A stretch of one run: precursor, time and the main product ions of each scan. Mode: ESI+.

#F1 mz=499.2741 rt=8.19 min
123.0805 5
126.9654 7
160.9854 4
172.9170 5
180.8779 4
191.1313 5
262.1121 5
452.9187 4
455.2980 6
499.2733 100

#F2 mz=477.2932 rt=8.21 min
97.0650 9
105.0756 12
195.0575 10
253.0433 39
309.1066 41
310.1066 28
345.0346 12
365.1723 100
366.1901 10
421.2328 17

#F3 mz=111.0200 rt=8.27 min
78.9994 10
87.0056 11
88.0032 75
89.0014 14
96.0096 10
97.0097 100
98.0060 25
100.9977 8
106.0134 19
107.0156 9

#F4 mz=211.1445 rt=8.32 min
84.0649 7
86.1001 7
114.0926 8
136.0599 6
137.0337 5
138.1241 7
153.1575 9
154.0758 6
183.1569 10
211.1460 100

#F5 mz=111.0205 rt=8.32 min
78.9994 43
83.9962 17
87.0054 12
88.0044 100
89.0008 17
91.0060 7
93.0039 10
97.0103 87
98.0085 10
106.0140 14

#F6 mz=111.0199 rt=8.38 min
79.0005 28
79.9962 20
84.9945 14
88.0032 100
89.0022 27
95.0721 7
97.0090 91
98.0069 32
101.9446 8
106.0154 37

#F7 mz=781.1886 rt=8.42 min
206.9927 6
299.0463 8
371.1036 7
372.1060 12
373.0960 8
429.0948 5
693.9932 49
736.0424 11
763.7756 5
781.1870 100

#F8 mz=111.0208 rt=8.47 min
78.9995 33
88.0039 92
89.0020 30
93.0040 9
96.0079 7
97.0096 100
98.0052 19
100.0138 14
106.0144 35
107.0121 12

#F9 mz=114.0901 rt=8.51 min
90.0018 20
99.0034 11
109.0118 9
114.0921 100

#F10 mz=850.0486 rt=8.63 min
210.0761 3
245.9359 8
248.9152 4
319.9329 3
563.9670 6
675.9787 6
808.0011 100
808.9948 18
810.0005 4
850.0541 11

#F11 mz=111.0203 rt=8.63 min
79.0032 21
83.0618 23
88.0047 77
89.0030 68
97.0082 100
98.0091 63
98.0481 23
98.9974 23
100.0125 43
106.0124 43

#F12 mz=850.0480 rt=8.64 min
175.9873 5
243.9420 5
245.9364 5
248.9134 5
655.9730 5
675.9847 11
807.9987 100
808.0964 7
809.0063 28
850.0489 10

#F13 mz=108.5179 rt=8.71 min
83.0599 55
87.0004 88
95.0116 100

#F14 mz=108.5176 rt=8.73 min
91.0504 100

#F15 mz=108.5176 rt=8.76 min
78.0022 64
86.5062 81
99.5154 100

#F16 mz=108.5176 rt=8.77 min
86.0082 83
88.1924 87
99.5133 100
108.5154 67

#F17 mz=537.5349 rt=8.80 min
223.0722 5
281.2955 36
282.2790 100
283.2820 40
299.3077 53
300.0551 6
300.3109 8
307.1043 5
371.1063 9
537.5397 50

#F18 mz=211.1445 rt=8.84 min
86.0684 11
86.0975 41
97.0972 14
98.0618 14
121.0065 11
150.0672 10
168.0772 10
170.1840 11
197.0687 11
211.1465 100

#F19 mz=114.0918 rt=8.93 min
80.9955 10
96.0822 18
102.9483 10
108.0110 8
114.0926 100

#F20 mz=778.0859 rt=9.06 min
107.9715 15
185.9516 8
225.9292 19
243.9400 10
371.1018 13
429.0743 8
693.9924 100
694.9978 11
736.0389 17
775.5832 8

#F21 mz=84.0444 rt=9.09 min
84.0254 13
84.0452 100

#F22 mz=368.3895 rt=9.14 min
88.0863 9
97.1039 14
110.0713 8
116.0498 8
121.0612 8
171.1035 10
223.0917 7
355.0686 8
366.1403 9
368.3877 100

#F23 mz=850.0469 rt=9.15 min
227.9192 4
245.9413 4
247.9343 5
249.9028 3
543.9629 5
675.9785 8
807.9998 100
808.0979 2
809.0025 17
850.0526 15

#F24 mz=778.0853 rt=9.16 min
205.9245 9
248.9283 11
371.1002 11
445.1089 9
449.9647 8
541.9740 11
561.9734 27
693.9952 100
694.9904 10
736.0313 25

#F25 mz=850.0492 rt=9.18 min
164.9624 3
212.9147 4
245.9352 4
248.9164 3
563.9642 4
675.9769 17
808.0012 100
809.0013 24
810.0105 4
850.0471 11

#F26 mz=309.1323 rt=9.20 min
80.9478 17
95.0830 8
166.9989 8
183.0119 9
188.1182 8
198.2033 8
225.2226 8
293.2345 8
307.1808 18
309.1349 100

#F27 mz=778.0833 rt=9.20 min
225.9311 11
225.9519 13
243.9421 11
256.9712 13
324.1551 10
391.9655 9
541.9648 12
693.9812 100
736.0167 20
776.5731 12

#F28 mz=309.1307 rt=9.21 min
83.0860 11
98.0938 9
175.0336 7
179.0651 8
195.1326 8
248.1910 10
249.2468 9
269.1425 8
307.2154 13
309.1339 100

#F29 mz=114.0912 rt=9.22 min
96.0808 26
97.0104 7
99.0018 6
108.9584 7
114.0925 100

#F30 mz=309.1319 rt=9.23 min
80.9475 15
125.0966 8
139.0398 8
158.9693 8
207.1409 6
268.0574 7
268.2871 8
293.2200 9
293.2539 7
309.1330 100

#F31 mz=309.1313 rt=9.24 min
121.1013 10
138.0544 11
163.0726 10
251.0936 10
251.1396 12
265.1246 12
267.1257 10
268.3002 13
307.2271 13
309.1344 100

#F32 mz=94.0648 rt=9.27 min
81.0337 10
94.0664 100

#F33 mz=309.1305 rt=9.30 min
95.0855 8
104.0359 8
144.0573 8
146.0456 8
156.0856 10
195.0917 10
213.0572 7
251.1210 8
268.2939 11
309.1315 100

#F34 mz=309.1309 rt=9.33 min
83.0935 12
164.1072 14
178.0556 16
182.0915 17
199.0819 13
199.1029 12
237.1061 13
279.1695 14
307.1833 24
309.1290 100

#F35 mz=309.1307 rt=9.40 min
83.0885 15
97.0986 18
139.0318 9
161.9797 9
166.0853 8
212.0308 14
249.0544 9
251.1280 8
266.1701 9
309.1332 100

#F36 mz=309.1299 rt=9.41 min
81.0685 8
83.0846 10
125.1304 10
157.0665 10
175.0629 6
237.1097 7
245.1795 7
269.3033 8
307.1908 10
309.1297 100

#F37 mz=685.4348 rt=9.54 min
221.0768 3
239.1151 3
243.9397 4
281.0481 3
355.0714 8
359.0351 4
418.9912 4
429.0901 4
616.9586 3
685.4371 100

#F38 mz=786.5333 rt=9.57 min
123.0927 9
124.0863 100
125.0826 26
251.0453 6
327.0819 6
439.2027 10
495.2664 14
496.2695 8
663.4559 23
664.4575 14

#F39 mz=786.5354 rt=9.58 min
123.0904 8
124.0866 100
125.0844 17
383.1505 4
439.2016 7
495.2794 9
496.2680 8
608.3967 5
663.4528 27
664.4603 20

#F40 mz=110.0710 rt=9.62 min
78.9993 11
83.9957 16
87.0057 4
88.0042 85
96.1020 3
97.0085 87
98.0029 10
100.9886 5
106.0146 23
110.0729 100

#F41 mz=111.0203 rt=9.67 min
78.9996 25
79.9994 8
83.9973 6
88.0041 73
89.0021 22
97.0108 100
98.0070 14
100.0139 13
101.9484 9
105.9975 6

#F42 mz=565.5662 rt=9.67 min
281.3065 13
282.2776 77
283.2829 11
299.3051 31
309.3254 15
310.3143 100
311.3197 10
327.3333 26
328.3407 14
565.5718 53

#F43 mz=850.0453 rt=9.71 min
175.9761 7
228.9091 10
243.9374 10
543.9691 9
563.9719 12
635.9709 9
675.9753 29
807.9941 100
809.0037 40
850.0574 9

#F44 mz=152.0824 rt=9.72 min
95.0491 10
110.0570 13
111.0549 9
111.0766 9
112.0949 9
125.0799 9
133.0782 11
134.0749 16
135.0969 11
152.0836 100

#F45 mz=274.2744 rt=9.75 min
85.0649 9
88.0751 12
94.0664 9
124.0902 7
174.1050 10
176.1024 13
233.8540 8
234.8835 6
256.2631 7
274.2767 100

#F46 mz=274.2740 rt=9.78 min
85.1008 13
93.0342 12
100.0763 13
177.1168 15
193.0326 12
196.1070 12
232.1274 16
232.1631 15
251.0208 14
274.2780 100

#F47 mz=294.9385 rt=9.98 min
90.9769 100
95.0839 10
110.0989 12
158.9637 75
226.9550 27
233.1397 11
251.1448 12
252.2964 11
254.2851 36
293.1725 15

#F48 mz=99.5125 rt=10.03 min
74.9366 4
78.9988 24
83.9967 4
84.9961 4
87.0051 11
88.0042 88
89.0023 27
96.0095 7
97.0099 100
98.0077 33

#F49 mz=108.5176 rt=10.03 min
77.0010 8
77.9992 37
81.9991 2
86.0062 16
87.0040 100
88.0044 3
95.0105 10
96.0091 30
97.0110 3
99.9481 2

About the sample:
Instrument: maXis
Study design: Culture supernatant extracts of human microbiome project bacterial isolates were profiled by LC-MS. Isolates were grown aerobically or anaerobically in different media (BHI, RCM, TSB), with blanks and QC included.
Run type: blank
Method: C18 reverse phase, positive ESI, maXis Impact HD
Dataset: HMP cultures full set
